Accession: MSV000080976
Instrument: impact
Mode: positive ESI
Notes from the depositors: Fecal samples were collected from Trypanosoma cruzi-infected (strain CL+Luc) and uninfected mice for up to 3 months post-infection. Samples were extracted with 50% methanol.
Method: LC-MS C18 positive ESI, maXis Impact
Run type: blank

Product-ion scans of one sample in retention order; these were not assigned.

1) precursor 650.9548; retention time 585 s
mass/charge	Intensity
108.091	34
115.080	40
117.093	44
371.245	34
381.242	29
409.273	31
438.285	47
438.801	26
447.301	36
475.306	28
496.331	29
505.334	33
525.350	27
540.874	27
554.379	36
555.863	45
647.429	100
647.935	26
648.202	32
648.438	64
648.687	71
648.950	49
649.409	55

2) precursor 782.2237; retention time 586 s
mass/charge	Intensity
87.049	81
99.085	32
108.090	27
117.095	100
157.115	27
175.136	61
186.128	40
203.132	32
233.179	47
380.249	33
389.258	38
409.269	58
409.768	25
438.289	57
438.794	33
447.296	43
467.314	54
467.812	26
496.332	67
496.836	34
505.337	53
525.354	30
525.857	25
554.372	34
563.377	44
583.393	42
621.419	60
679.455	48
680.466	36
737.504	41
738.503	27
764.528	37
778.874	91
779.205	90
779.542	88
779.868	46

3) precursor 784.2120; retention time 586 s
mass/charge	Intensity
87.048	25
99.086	9
115.080	10
117.095	21
157.106	9
157.127	13
175.137	24
186.131	9
203.133	9
233.179	15
380.251	18
389.252	12
409.272	16
438.292	20
438.789	9
447.294	13
467.311	27
496.334	18
496.836	16
505.338	14
525.355	19
525.857	12
554.373	11
554.871	9
563.377	14
583.395	16
612.416	11
621.425	10
641.436	10
679.463	14
680.462	9
737.506	18
764.199	15
764.525	12
764.866	11
784.211	100

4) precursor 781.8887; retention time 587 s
mass/charge	Intensity
87.048	100
115.079	15
117.095	59
137.111	15
157.126	31
175.137	39
186.130	21
203.130	24
233.179	32
261.174	16
371.246	18
380.248	31
389.250	26
409.269	36
409.771	20
438.290	28
438.798	22
447.296	46
467.311	44
496.332	34
496.834	27
505.336	33
525.352	35
525.858	25
554.373	29
563.377	30
612.417	18
621.422	32
622.422	17
679.463	27
737.505	44
738.509	16
778.875	42
779.204	64
779.540	33
779.866	17

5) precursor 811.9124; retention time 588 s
mass/charge	Intensity
87.049	44
99.085	31
115.079	48
117.095	100
157.125	62
175.136	98
186.128	37
233.178	53
291.222	36
313.200	26
389.254	26
424.273	26
438.293	41
438.792	23
447.293	40
453.285	26
467.312	47
477.301	39
482.315	30
482.820	32
496.334	37
505.335	37
511.337	31
540.361	37
547.368	25
563.377	38
569.377	31
593.392	33
598.394	28
679.467	34
709.475	24
737.506	32
738.509	23
767.509	26
768.516	25
795.543	45

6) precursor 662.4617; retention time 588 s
mass/charge	Intensity
87.051	66
99.085	49
117.096	70
157.125	46
233.178	45
291.224	56
320.870	36
351.230	56
374.233	68
389.248	42
402.256	59
409.272	51
438.295	73
444.773	39
447.290	50
458.308	44
460.810	44
467.318	50
468.311	49
496.331	97
505.330	47
518.349	38
518.851	58
519.332	37
525.358	67
525.845	45
554.373	50
577.370	40
593.395	42
662.454	100

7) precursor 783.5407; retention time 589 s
mass/charge	Intensity
87.049	35
99.085	8
117.095	20
157.127	10
175.136	18
186.128	12
203.131	8
215.149	7
233.178	13
313.203	7
380.249	12
389.255	10
409.268	18
409.775	10
438.293	21
438.790	8
447.294	13
467.312	24
467.814	10
496.333	22
496.831	9
505.337	16
525.357	16
525.852	10
554.374	11
554.875	10
563.379	10
583.399	11
583.895	9
612.414	9
621.421	13
679.458	15
680.464	8
737.507	15
780.528	7
783.542	100

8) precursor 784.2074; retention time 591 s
mass/charge	Intensity
87.048	27
115.080	7
117.095	20
157.108	7
157.126	11
175.137	18
186.128	16
203.130	8
233.178	7
313.202	8
371.243	7
380.248	16
380.746	7
389.253	10
409.270	22
409.774	10
429.284	8
438.290	23
438.795	13
447.295	15
467.310	24
467.813	9
496.333	26
496.834	10
505.336	12
525.352	19
525.853	11
554.374	13
563.377	14
583.399	8
621.422	14
679.461	18
737.501	21
764.531	12
764.861	7
784.212	100

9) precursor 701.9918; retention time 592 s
mass/charge	Intensity
87.050	13
99.083	22
115.079	15
117.095	28
157.126	30
175.138	18
215.169	8
226.957	17
233.178	18
235.162	11
367.222	8
389.254	10
396.090	9
429.280	9
438.282	21
467.310	8
525.350	9
554.374	7
583.399	8
583.889	8
679.458	9
681.459	12
681.966	8
698.451	81
698.955	64
699.223	30
699.470	100
699.724	95
699.971	89
700.127	9
700.225	72
700.473	47

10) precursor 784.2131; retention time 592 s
mass/charge	Intensity
87.049	27
99.084	8
115.079	7
117.095	17
157.125	10
175.135	15
186.127	11
203.133	7
233.178	12
313.199	7
380.248	11
389.252	15
409.268	18
409.773	8
438.289	27
438.790	13
447.294	17
467.310	21
467.813	10
496.334	20
496.834	10
505.335	12
525.352	18
525.852	8
554.372	18
554.876	12
563.379	14
583.394	11
583.889	7
612.420	9
621.419	12
679.457	14
737.506	16
764.526	7
764.870	7
784.211	100

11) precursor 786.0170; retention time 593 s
mass/charge	Intensity
87.048	8
117.096	7
157.126	3
175.136	5
186.128	2
203.131	3
233.179	3
313.202	3
389.253	3
409.270	5
409.769	2
438.292	4
438.792	4
447.299	3
467.313	5
467.815	5
496.331	5
496.834	6
497.335	2
525.353	5
525.854	5
554.377	3
554.878	4
612.410	2
679.462	3
737.500	3
738.500	2
764.196	3
764.536	5
764.865	5
782.862	3
783.206	4
783.541	72
783.876	100
784.211	71
786.016	37

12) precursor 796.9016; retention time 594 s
mass/charge	Intensity
87.048	30
99.084	32
115.080	52
117.095	75
157.126	50
175.137	100
186.129	37
233.179	47
389.253	29
402.258	37
409.272	26
409.772	27
431.288	36
433.281	37
438.287	34
447.291	51
460.304	31
467.316	36
467.812	26
489.322	33
489.821	28
491.321	24
496.332	39
505.336	31
518.344	42
525.354	32
547.366	51
563.378	44
576.394	28
605.413	25
621.421	27
665.441	37
679.462	29
723.492	42
737.501	27
793.500	46

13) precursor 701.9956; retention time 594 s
mass/charge	Intensity
99.085	13
115.082	6
117.095	15
133.089	6
157.127	32
175.137	13
206.141	7
226.954	14
233.178	17
371.242	10
409.265	7
409.768	6
410.269	8
429.282	7
438.285	6
467.316	11
496.338	8
525.360	6
526.840	7
545.365	6
584.396	6
591.389	6
621.412	7
663.201	8
681.478	7
698.452	41
698.960	76
699.221	24
699.472	84
699.722	83
699.975	100
700.227	52
700.418	10
700.474	16

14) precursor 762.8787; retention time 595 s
mass/charge	Intensity
81.034	23
87.049	33
99.085	45
115.079	34
117.095	100
157.107	24
157.123	24
175.137	64
186.129	60
233.179	47
313.206	31
380.248	41
389.256	74
409.271	74
409.773	22
438.291	86
438.791	30
447.299	61
448.299	26
467.309	59
467.817	37
496.336	53
496.833	37
505.337	44
525.354	44
525.858	40
554.376	53
554.875	27
563.380	43
583.395	33
583.897	36
621.413	33
679.461	66
680.469	30
737.500	56
738.509	24

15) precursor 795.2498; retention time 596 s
mass/charge	Intensity
99.085	38
115.079	24
117.096	100
157.126	51
175.136	46
186.127	41
233.179	35
373.744	20
375.238	20
380.249	27
389.251	28
409.270	37
433.283	34
438.297	36
447.295	29
460.305	44
467.313	47
489.327	33
496.333	27
505.340	38
518.348	42
518.847	24
525.351	45
525.855	28
547.366	25
554.376	28
554.879	20
563.378	35
576.392	21
583.393	26
621.424	25
665.455	20
723.484	27
737.505	22
781.533	27
793.490	38

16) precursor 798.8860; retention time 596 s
mass/charge	Intensity
87.048	7
99.084	8
117.095	10
157.108	10
157.127	7
175.138	16
179.120	8
233.179	9
380.253	8
389.252	7
402.263	12
409.268	11
431.281	10
433.280	8
438.290	15
438.793	9
447.299	7
460.305	15
467.312	11
489.325	11
496.331	13
505.334	7
518.352	11
525.350	9
547.365	13
547.871	8
554.375	9
576.396	8
605.413	7
679.464	8
723.493	7
737.507	9
781.541	8
795.542	15
796.556	8
798.889	100

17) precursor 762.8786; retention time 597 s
mass/charge	Intensity
87.049	26
99.087	24
115.079	26
117.095	100
157.109	29
157.123	35
175.137	67
186.129	34
215.148	35
233.179	47
331.215	31
342.225	23
380.250	56
380.753	23
389.251	48
409.269	74
409.770	31
438.290	82
438.794	27
447.296	69
448.299	26
467.313	86
467.813	45
468.312	25
496.334	59
496.831	41
505.335	74
525.353	50
525.855	41
554.372	55
563.384	32
612.417	26
621.418	55
679.463	57
737.507	70
738.505	27

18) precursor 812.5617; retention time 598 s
mass/charge	Intensity
81.037	8
87.049	100
99.085	15
115.080	19
117.095	36
157.127	20
175.136	38
186.130	20
203.131	26
233.179	25
261.171	9
341.200	9
366.232	10
395.255	9
402.263	8
419.256	9
424.272	10
431.283	8
438.288	13
447.301	12
453.294	15
467.310	13
475.288	10
482.314	12
511.339	10
525.852	9
540.357	13
563.381	16
569.386	9
599.406	8
679.458	12
737.505	11
738.506	8
767.519	10
795.551	13
812.570	8

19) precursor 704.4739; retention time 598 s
mass/charge	Intensity
87.049	12
99.086	16
115.079	13
117.095	25
157.128	21
175.136	11
186.129	6
215.154	7
226.956	15
233.181	9
362.930	5
371.243	6
380.248	7
389.250	7
395.261	8
409.273	7
438.303	7
449.275	7
463.292	5
467.312	8
487.322	6
496.835	8
505.328	7
525.346	7
547.365	6
554.367	7
583.393	9
583.897	6
612.407	6
627.423	5
657.436	6
688.721	8
689.237	6
700.971	7
702.722	6
704.473	100

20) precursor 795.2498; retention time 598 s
mass/charge	Intensity
99.085	62
115.078	63
117.094	84
157.123	42
175.137	95
179.120	51
186.130	54
233.178	50
380.255	66
389.253	55
402.266	52
431.284	75
438.293	100
438.797	44
447.294	65
460.304	76
460.804	43
467.313	78
489.325	58
489.830	59
496.336	100
505.334	44
518.344	49
525.362	52
547.372	67
547.875	50
549.358	42
554.377	48
554.877	46
583.393	48
605.412	47
621.422	52
679.464	52
723.485	50
737.502	58
793.503	80

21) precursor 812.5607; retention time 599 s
mass/charge	Intensity
87.048	100
99.087	14
115.077	15
117.096	24
175.137	18
186.129	11
203.132	30
233.179	12
261.172	13
371.249	8
380.250	8
389.250	9
409.270	10
419.263	12
424.272	15
438.292	11
453.296	10
457.281	10
467.310	12
477.299	8
482.314	8
489.323	7
496.333	9
505.340	11
511.338	10
535.356	7
549.369	7
554.878	8
569.380	15
621.420	13
651.430	8
679.456	7
723.488	7
737.514	11
795.538	10
812.554	12

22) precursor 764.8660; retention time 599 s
mass/charge	Intensity
99.084	11
117.095	23
157.126	11
175.135	14
186.128	10
233.180	9
371.242	10
380.250	20
380.752	9
389.252	19
409.269	21
409.773	13
429.286	9
438.289	17
438.794	16
447.292	21
467.310	25
467.814	12
468.312	7
496.332	29
496.833	15
505.337	24
525.354	18
525.856	14
554.373	20
554.876	11
555.379	8
563.373	13
564.387	7
583.394	11
612.420	8
621.419	14
622.421	7
679.465	20
737.498	10
764.862	100

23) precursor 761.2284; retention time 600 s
mass/charge	Intensity
99.086	31
115.079	40
117.095	66
157.109	37
157.125	57
175.138	53
186.128	65
215.150	31
233.178	35
351.229	43
380.251	54
389.255	59
409.267	75
438.289	100
438.793	44
447.295	64
467.312	87
496.331	90
496.837	36
505.339	43
525.351	55
525.854	37
554.379	46
563.380	67
583.397	36
583.890	34
612.421	34
612.923	31
621.417	61
679.464	78
737.501	82
757.494	39
757.765	33
758.004	56
758.269	51
758.515	37

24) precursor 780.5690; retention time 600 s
mass/charge	Intensity
87.049	34
99.085	39
115.078	26
117.095	82
157.109	28
157.125	37
175.136	63
186.129	53
233.177	60
313.202	28
331.214	27
351.229	36
371.242	29
380.248	60
389.251	63
409.270	93
438.291	87
438.791	59
447.294	79
467.311	81
467.811	45
496.330	100
496.833	39
505.337	52
525.353	67
525.854	43
554.373	63
563.375	55
583.396	62
583.892	27
612.415	45
612.914	27
621.419	65
641.437	28
679.460	58
737.501	70

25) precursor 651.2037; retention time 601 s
mass/charge	Intensity
108.091	51
117.092	61
133.090	32
157.105	33
175.138	44
226.953	35
233.179	55
380.252	49
388.247	36
389.255	35
409.260	40
431.783	40
433.280	32
438.290	100
439.285	35
447.297	86
467.305	45
467.811	59
487.838	39
496.339	54
505.337	39
525.348	56
525.858	41
547.373	43
554.376	64
554.876	73
583.404	41
641.438	35
642.919	37
648.435	77
649.439	43

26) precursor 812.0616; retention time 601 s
mass/charge	Intensity
81.035	16
87.048	100
99.084	33
108.090	18
117.095	59
137.110	13
145.090	14
157.113	21
175.137	57
186.126	30
200.125	24
203.133	31
233.181	29
261.172	21
291.220	25
295.205	13
395.249	16
409.267	19
419.262	16
424.275	20
438.290	16
447.295	18
467.320	15
505.337	18
511.336	16
540.356	17
554.374	14
563.374	23
605.413	14
621.431	17
679.453	15
707.450	16
767.510	19
795.540	15
812.058	13

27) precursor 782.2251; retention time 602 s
mass/charge	Intensity
87.048	43
99.084	32
115.079	36
117.095	87
157.108	31
157.126	44
175.137	88
186.128	39
233.178	52
313.200	32
380.252	44
389.254	47
409.269	81
409.772	28
429.287	24
438.289	100
438.789	39
447.294	89
467.310	94
467.811	48
496.332	79
496.832	37
505.336	72
525.353	85
525.854	33
554.373	69
554.874	38
563.376	65
583.392	34
583.897	24
612.422	31
621.421	59
679.460	78
737.504	78
738.504	30
779.206	28

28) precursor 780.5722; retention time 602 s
mass/charge	Intensity
99.085	31
115.079	26
117.095	78
157.106	24
157.126	36
175.136	57
186.127	30
233.178	44
244.169	26
313.201	23
351.229	25
380.250	45
380.752	22
389.255	66
409.270	63
409.772	35
438.292	79
438.790	36
447.296	72
467.312	100
467.816	49
496.330	81
496.835	45
497.336	24
505.336	52
525.354	69
525.855	42
554.372	42
554.878	34
563.378	52
583.391	42
612.416	35
621.417	50
679.461	55
737.503	55
738.507	26

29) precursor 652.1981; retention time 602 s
mass/charge	Intensity
117.094	19
330.200	6
351.231	6
380.245	12
409.265	19
410.257	8
438.288	9
453.308	7
467.306	8
468.303	14
496.335	11
497.330	7
497.816	6
525.351	14
525.850	7
526.350	13
540.790	7
554.376	9
555.370	8
583.398	7
583.885	8
584.393	6
584.885	9
612.410	11
613.410	7
613.910	8
621.420	7
623.419	8
641.431	6
649.442	8
652.190	100

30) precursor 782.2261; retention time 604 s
mass/charge	Intensity
87.049	30
99.085	34
108.090	25
115.079	28
117.095	60
157.126	51
175.137	64
186.128	50
215.149	23
233.179	54
244.170	28
371.240	26
380.250	42
389.255	54
409.268	74
409.770	38
438.293	100
438.796	31
447.295	73
467.311	78
467.817	36
496.334	69
496.834	43
505.337	67
525.353	60
525.857	24
554.377	59
554.877	30
563.378	59
583.396	45
583.895	26
612.413	33
621.421	63
679.462	70
737.507	68
738.505	29

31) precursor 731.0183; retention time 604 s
mass/charge	Intensity
87.049	16
89.066	12
99.084	32
115.080	11
117.096	30
133.091	18
157.127	56
175.135	23
371.243	12
389.260	12
409.267	14
438.290	10
467.320	12
512.333	14
547.860	11
621.415	15
637.406	11
679.457	12
710.477	19
710.986	18
727.476	68
727.978	100
728.253	22
728.484	42
728.742	11
728.984	19
729.491	19

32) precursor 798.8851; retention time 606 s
mass/charge	Intensity
87.049	9
99.085	10
115.080	10
117.095	14
157.112	8
175.137	20
186.127	9
380.251	9
402.259	18
409.273	14
431.284	16
438.292	15
447.293	9
460.304	17
467.315	18
467.810	9
489.327	19
491.323	9
496.339	16
518.346	11
525.353	14
525.851	10
547.367	9
549.362	9
554.877	8
576.383	12
607.403	11
621.418	10
665.451	8
679.462	13
723.495	12
737.505	14
781.527	11
795.538	15
796.550	9
798.890	100

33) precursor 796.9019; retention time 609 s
mass/charge	Intensity
87.050	33
99.085	50
115.081	43
117.095	100
157.127	51
175.138	74
186.129	45
233.178	46
273.191	26
291.222	32
373.242	47
402.263	37
409.271	33
431.282	46
438.297	45
438.799	27
447.296	34
460.305	46
467.315	40
489.325	33
496.339	56
496.839	26
505.334	32
518.349	59
525.351	41
525.863	32
547.369	34
554.375	29
563.376	30
583.400	32
583.898	27
621.424	48
665.456	30
679.465	41
737.503	44
793.488	33

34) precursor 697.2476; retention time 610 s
mass/charge	Intensity
87.049	52
115.079	40
117.095	100
133.090	73
157.124	47
175.138	88
186.129	49
226.958	40
233.180	48
349.196	35
389.247	43
407.228	44
409.271	48
417.265	45
438.296	37
439.287	40
447.290	53
467.314	72
467.808	39
496.333	65
496.841	51
525.353	42
533.356	57
541.354	38
554.388	45
583.399	40
584.399	40
591.382	37
612.425	53
621.422	66
649.940	35
677.463	43
679.456	71
695.216	36
695.455	45
695.729	77

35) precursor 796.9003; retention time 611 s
mass/charge	Intensity
87.048	53
99.084	94
115.079	50
117.095	100
157.106	37
157.127	94
175.136	44
186.129	71
233.179	80
351.223	43
389.257	51
402.260	48
409.268	97
431.282	43
433.281	54
438.291	46
438.795	43
460.305	50
489.324	64
491.321	59
496.335	71
505.337	43
518.349	35
525.354	38
525.853	34
547.368	48
547.865	36
554.377	50
563.381	45
621.420	49
679.453	38
723.493	34
737.507	45
738.507	34
781.535	60
793.492	46

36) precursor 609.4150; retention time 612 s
mass/charge	Intensity
87.049	6
115.074	8
175.138	7
200.954	9
362.823	14
389.253	6
609.417	100

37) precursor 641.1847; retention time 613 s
mass/charge	Intensity
87.048	10
89.064	6
117.093	6
157.125	5
313.204	10
322.864	7
362.862	8
380.253	8
389.254	6
390.856	11
417.260	7
430.848	6
438.291	9
446.290	9
447.292	8
460.815	7
467.318	8
467.818	8
475.305	7
496.327	7
497.334	5
505.333	5
518.347	6
525.354	8
525.858	11
533.853	6
547.362	6
554.380	8
582.401	7
591.388	7
617.405	8
617.911	6
637.415	7
637.696	9
639.422	9
641.186	100

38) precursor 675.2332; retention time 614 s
mass/charge	Intensity
99.085	70
117.095	71
133.092	43
157.127	40
175.138	46
215.151	54
380.248	47
389.250	100
402.254	54
409.270	60
424.266	40
435.948	48
438.288	55
438.783	40
447.293	72
467.317	41
482.319	55
496.335	41
497.327	55
525.352	50
525.855	39
526.354	42
548.361	53
563.375	51
577.380	86
583.404	51
612.419	47
612.915	57
621.417	51
635.415	50
672.786	68
673.130	66
673.459	65
673.707	88

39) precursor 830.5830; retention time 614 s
mass/charge	Intensity
87.049	27
99.085	39
115.080	33
117.095	100
137.111	33
157.126	39
175.138	62
186.126	22
226.952	24
233.177	33
389.252	31
395.253	37
419.264	32
447.296	28
453.298	22
467.310	28
482.315	44
491.320	22
496.330	47
505.337	24
511.334	27
535.348	22
554.374	41
563.381	28
569.378	30
569.895	23
598.412	34
598.898	23
612.419	36
621.409	24
679.451	26
709.487	22
783.539	42
783.883	53
825.549	22
827.577	29

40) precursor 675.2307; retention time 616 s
mass/charge	Intensity
108.090	34
115.078	22
117.094	28
133.090	42
175.137	41
313.200	22
380.246	24
402.272	38
409.264	30
424.272	22
431.279	25
438.289	31
438.787	33
467.311	43
490.317	25
496.328	76
496.832	22
497.334	24
505.330	31
525.353	38
525.852	30
540.354	22
554.373	30
554.876	38
583.394	33
612.418	24
641.438	23
663.458	28
672.786	31
673.126	29
673.460	100
673.715	62
